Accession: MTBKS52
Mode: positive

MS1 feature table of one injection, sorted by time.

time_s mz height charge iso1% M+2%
658 115.965 2.4e1 - - -
658 112.956 1.1e1 - - -
658 141.959 5.0e1 - - -
658 241.879 1.6e1 - - -
659 171.990 1.0e1 - - -
659 141.965 4.9e1 - - -
659 595.277 3.0e1 1 30 -
659 184.986 2.7e1 - - -
659 113.019 1.3e1 - - -
660 331.135 3.2e1 - - -
660 347.174 1.2e1 - - -
660 100.012 8.1e0 - - -
660 149.134 1.3e1 - - -
661 143.961 2.6e1 - - -
662 186.963 3.9e1 - - -
662 111.520 2.6e1 - - -
662 140.960 9.6e0 - - -
663 182.970 2.3e1 - - -
663 158.007 2.0e1 - - -
663 169.978 1.4e1 - - -
664 141.960 4.7e1 - - -
664 130.967 3.8e1 - - -
664 140.992 1.8e1 - - -
664 101.069 1.4e1 - - -
664 112.517 1.6e1 - - -
664 130.005 1.5e1 - - -
664 100.008 1.0e1 - - -
665 186.959 3.5e1 - - -
665 114.971 7.1e0 - - -
666 113.013 1.6e1 - - -
666 331.135 6.1e0 - - -
666 128.953 3.9e1 - - -
666 110.020 3.1e1 - - -
666 263.229 1.4e1 - - -
667 102.012 7.1e0 - - -
667 1009.503 4.2e1 - - -
667 302.978 1.3e1 - - -
667 159.967 1.0e1 - - -
668 559.173 5.2e1 - - -
668 527.231 5.2e1 - - -
